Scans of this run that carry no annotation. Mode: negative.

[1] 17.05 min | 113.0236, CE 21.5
mass_to_charge <- c(68.9942)
rel <- c(100)

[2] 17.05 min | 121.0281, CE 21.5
mass_to_charge <- c(121.0282, 71.2187, 71.2148, 91.4107, 55.2266, 73.4461, 68.6409, 75.3276, 67.4418)
rel <- c(100, 12, 6, 4, 4, 3, 3, 3, 3)

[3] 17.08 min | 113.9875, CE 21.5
mass_to_charge <- c(68.9942, 69.9976, 113.9876, 70.9312, 97.9298, 59.0488)
rel <- c(100, 84, 19, 14, 8, 3)

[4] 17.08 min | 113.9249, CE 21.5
mass_to_charge <- c(69.9976, 68.9942, 113.9249, 97.9297, 59.0488)
rel <- c(100, 96, 80, 8, 2)

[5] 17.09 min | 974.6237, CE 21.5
mass_to_charge <- c(158.9744, 115.9194, 100.9321)
rel <- c(100, 37, 15)

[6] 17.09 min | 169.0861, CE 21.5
mass_to_charge <- c(125.0958, 169.0858, 71.0485, 123.0791, 53.9691)
rel <- c(100, 34, 10, 8, 6)

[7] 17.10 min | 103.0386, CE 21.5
mass_to_charge <- c(70.2256, 57.0331, 103.0386, 52.6313, 50.3374)
rel <- c(100, 85, 25, 10, 9)

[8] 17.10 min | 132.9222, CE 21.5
mass_to_charge <- c(115.9193, 132.9221, 100.9321, 116.9198)
rel <- c(100, 21, 7, 5)

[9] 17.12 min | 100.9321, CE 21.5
mass_to_charge <- c(100.9321, 70.1044)
rel <- c(100, 1)

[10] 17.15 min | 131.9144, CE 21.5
mass_to_charge <- c(115.9193, 99.9242, 71.0062, 100.9320, 54.9029)
rel <- c(100, 11, 10, 5, 2)

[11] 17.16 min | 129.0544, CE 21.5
mass_to_charge <- c(70.8412, 70.8368, 85.0279, 99.9243, 116.7682, 109.4305, 108.5929)
rel <- c(100, 33, 31, 21, 20, 17, 16)

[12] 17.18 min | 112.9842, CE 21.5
mass_to_charge <- c(68.9942, 112.9842)
rel <- c(100, 10)

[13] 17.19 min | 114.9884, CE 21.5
mass_to_charge <- c(99.9243, 68.9942, 97.9299, 114.9886)
rel <- c(100, 30, 16, 5)

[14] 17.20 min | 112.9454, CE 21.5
mass_to_charge <- c(68.9942)
rel <- c(100)

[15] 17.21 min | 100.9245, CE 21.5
mass_to_charge <- c(100.9245, 83.9293)
rel <- c(100, 2)

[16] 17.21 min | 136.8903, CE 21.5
mass_to_charge <- c(136.8905, 93.0331, 93.0445, 102.1189)
rel <- c(100, 15, 11, 3)

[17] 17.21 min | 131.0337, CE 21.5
mass_to_charge <- c(113.9249, 71.0709, 87.0436, 99.9243, 131.0336, 85.0645)
rel <- c(100, 46, 33, 29, 26, 15)

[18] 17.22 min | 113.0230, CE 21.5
mass_to_charge <- c(68.9942)
rel <- c(100)

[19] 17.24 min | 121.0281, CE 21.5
mass_to_charge <- c(121.0281, 70.2524, 70.2481, 94.0283, 50.1875, 73.3745, 50.2533)
rel <- c(100, 16, 14, 4, 4, 4, 3)

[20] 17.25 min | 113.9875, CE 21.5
mass_to_charge <- c(68.9942, 69.9976, 113.9876, 70.9305, 97.9297, 82.9969, 110.0836)
rel <- c(100, 90, 17, 14, 13, 2, 2)

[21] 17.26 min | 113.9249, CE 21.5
mass_to_charge <- c(113.9248, 68.9942, 69.9976, 97.9299, 87.0740)
rel <- c(100, 73, 71, 11, 2)

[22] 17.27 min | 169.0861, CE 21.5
mass_to_charge <- c(125.0956, 169.0856, 71.0484, 103.1159)
rel <- c(100, 34, 10, 6)

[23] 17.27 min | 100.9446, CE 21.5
mass_to_charge <- c(100.9321, 100.9246, 99.9243, 100.9442, 101.0235)
rel <- c(100, 34, 32, 13, 1)

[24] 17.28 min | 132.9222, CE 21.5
mass_to_charge <- c(115.9193, 132.9221, 100.9320, 116.9194, 71.0392)
rel <- c(100, 18, 7, 3, 3)

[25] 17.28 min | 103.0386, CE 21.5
mass_to_charge <- c(57.0330, 100.9246, 103.0386, 59.0486)
rel <- c(100, 30, 26, 17)

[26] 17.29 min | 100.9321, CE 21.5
mass_to_charge <- c(100.9321, 99.9243, 100.9245, 100.9440, 100.9656, 101.0234)
rel <- c(100, 36, 33, 13, 1, 1)

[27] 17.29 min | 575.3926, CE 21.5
mass_to_charge <- c(112.9842, 68.9942, 327.9640, 55.9057)
rel <- c(100, 13, 4, 3)

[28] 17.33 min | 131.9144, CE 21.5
mass_to_charge <- c(115.9193, 69.9552, 99.9245, 100.9322)
rel <- c(100, 17, 9, 6)

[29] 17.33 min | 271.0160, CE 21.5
mass_to_charge <- c(112.9842, 71.0087, 71.0042, 145.8326, 178.8993, 115.1420, 167.8571, 183.8355)
rel <- c(100, 46, 37, 14, 13, 13, 13, 12)

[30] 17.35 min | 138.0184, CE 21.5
mass_to_charge <- c(138.0184, 108.0202, 68.0436)
rel <- c(100, 8, 5)

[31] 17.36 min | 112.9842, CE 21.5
mass_to_charge <- c(68.9942, 112.9841)
rel <- c(100, 8)

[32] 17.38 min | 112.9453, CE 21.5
mass_to_charge <- c(68.9942)
rel <- c(100)

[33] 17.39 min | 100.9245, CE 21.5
mass_to_charge <- c(100.9245, 58.8885, 89.0373)
rel <- c(100, 3, 2)

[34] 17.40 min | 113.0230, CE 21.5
mass_to_charge <- c(68.9942)
rel <- c(100)

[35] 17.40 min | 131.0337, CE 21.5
mass_to_charge <- c(113.9249, 71.0726, 87.0437, 99.9244, 131.0339, 85.0641)
rel <- c(100, 71, 62, 36, 25, 22)

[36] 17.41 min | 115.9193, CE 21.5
mass_to_charge <- c(115.9193, 99.9243, 70.4553)
rel <- c(100, 12, 2)

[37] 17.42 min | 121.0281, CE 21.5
mass_to_charge <- c(121.0281, 71.2178, 89.2326, 63.0488)
rel <- c(100, 15, 4, 3)

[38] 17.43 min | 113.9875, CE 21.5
mass_to_charge <- c(68.9942, 69.9975, 70.0311, 113.9873, 97.9298, 59.0488, 57.0328, 92.0579)
rel <- c(100, 93, 28, 16, 8, 3, 3, 3)

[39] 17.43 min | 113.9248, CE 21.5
mass_to_charge <- c(68.9942, 69.9976, 113.9249, 97.9297, 107.1076)
rel <- c(100, 89, 68, 7, 2)

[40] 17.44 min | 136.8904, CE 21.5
mass_to_charge <- c(136.8905, 93.0328, 93.0443, 84.0281, 81.8946, 95.8554, 66.9949)
rel <- c(100, 14, 9, 4, 4, 4, 3)

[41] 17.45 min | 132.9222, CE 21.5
mass_to_charge <- c(115.9193, 132.9221, 100.9321, 116.9198)
rel <- c(100, 17, 5, 5)

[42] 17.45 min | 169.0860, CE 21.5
mass_to_charge <- c(125.0959, 169.0860, 97.0640, 71.0487, 123.0798)
rel <- c(100, 45, 9, 8, 6)

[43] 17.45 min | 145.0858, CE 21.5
mass_to_charge <- c(115.9193, 100.9322, 116.9193, 101.9322, 99.9242, 83.0485, 101.0592, 145.0852, 116.9273)
rel <- c(100, 40, 11, 5, 4, 4, 3, 3, 2)

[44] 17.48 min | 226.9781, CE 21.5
mass_to_charge <- c(112.9842, 68.9942)
rel <- c(100, 7)

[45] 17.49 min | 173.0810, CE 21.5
mass_to_charge <- c(173.0808, 69.8988, 111.0802, 129.8780, 99.9242, 69.8948, 116.9272, 99.0083, 99.9597, 126.1639, 111.9576)
rel <- c(100, 64, 54, 18, 13, 11, 10, 8, 7, 6, 5)

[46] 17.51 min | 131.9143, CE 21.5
mass_to_charge <- c(115.9193, 68.9755, 68.9798, 99.9240, 100.9322)
rel <- c(100, 35, 33, 9, 6)

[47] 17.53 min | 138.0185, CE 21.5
mass_to_charge <- c(138.0184, 108.0202, 53.0056)
rel <- c(100, 6, 4)

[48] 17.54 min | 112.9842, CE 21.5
mass_to_charge <- c(68.9942, 112.9842)
rel <- c(100, 10)

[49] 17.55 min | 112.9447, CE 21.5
mass_to_charge <- c(68.9942, 69.6405)
rel <- c(100, 3)

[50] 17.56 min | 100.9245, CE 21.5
mass_to_charge <- c(100.9245, 83.9292, 65.0366, 77.0322)
rel <- c(100, 2, 2, 2)

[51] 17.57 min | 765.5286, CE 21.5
mass_to_charge <- c(112.9842, 68.9942, 651.5359)
rel <- c(100, 12, 4)

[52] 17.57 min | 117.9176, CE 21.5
mass_to_charge <- c(99.9243, 117.9177, 100.9245, 101.9227, 107.9851, 72.9834)
rel <- c(100, 41, 14, 4, 3, 2)

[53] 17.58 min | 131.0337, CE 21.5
mass_to_charge <- c(113.9248, 70.9492, 99.9242, 87.0436, 85.0642, 131.0339, 70.9527, 108.8662)
rel <- c(100, 61, 42, 33, 32, 21, 15, 10)

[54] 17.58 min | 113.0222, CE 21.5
mass_to_charge <- c(68.9942)
rel <- c(100)

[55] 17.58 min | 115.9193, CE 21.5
mass_to_charge <- c(115.9193, 99.9243)
rel <- c(100, 11)

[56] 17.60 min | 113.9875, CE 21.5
mass_to_charge <- c(68.9942, 69.9976, 113.9877, 97.9299, 59.0488, 57.0331, 52.0089)
rel <- c(100, 92, 14, 13, 3, 3, 2)

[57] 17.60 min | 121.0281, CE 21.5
mass_to_charge <- c(121.0281, 97.2692, 108.1775, 76.4931)
rel <- c(100, 8, 4, 4)

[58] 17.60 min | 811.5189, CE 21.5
mass_to_charge <- c(158.9743, 115.9193, 100.9321, 286.7108, 237.1238, 384.6834, 628.3676, 745.4984, 157.9600)
rel <- c(100, 42, 18, 2, 2, 2, 2, 2, 2)

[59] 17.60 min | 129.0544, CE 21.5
mass_to_charge <- c(69.6536, 69.6492, 85.0283, 99.9244, 73.5827, 97.2654, 53.8634, 125.2714, 94.4287, 51.6352, 78.9625)
rel <- c(100, 92, 26, 22, 16, 15, 14, 14, 14, 13, 13)

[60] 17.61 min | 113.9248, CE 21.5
mass_to_charge <- c(68.9942, 113.9249, 69.9976, 97.9300, 59.0487, 78.9631)
rel <- c(100, 90, 83, 13, 4, 2)

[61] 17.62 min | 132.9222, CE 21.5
mass_to_charge <- c(115.9193, 132.9221, 100.9322, 116.9196)
rel <- c(100, 19, 5, 4)

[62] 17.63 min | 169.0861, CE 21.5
mass_to_charge <- c(125.0959, 169.0860, 71.0487, 52.9072, 139.0365, 50.9965, 66.0089)
rel <- c(100, 35, 11, 6, 5, 5, 5)

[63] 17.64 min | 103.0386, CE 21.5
mass_to_charge <- c(57.0331, 103.0385, 100.9247, 59.0486, 57.9774)
rel <- c(100, 33, 16, 13, 10)

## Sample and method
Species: Solanum lycopersicum
Mass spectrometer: Thermo Q Exactive Plus Orbitrap
Preparation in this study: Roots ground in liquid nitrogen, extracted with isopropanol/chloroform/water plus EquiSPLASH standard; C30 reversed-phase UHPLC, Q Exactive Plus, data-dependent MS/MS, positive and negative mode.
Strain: Moneymaker
Method: C30 reversed phase, negative mode
Material: roots
Treatment: control (no waterlogging)
Extract: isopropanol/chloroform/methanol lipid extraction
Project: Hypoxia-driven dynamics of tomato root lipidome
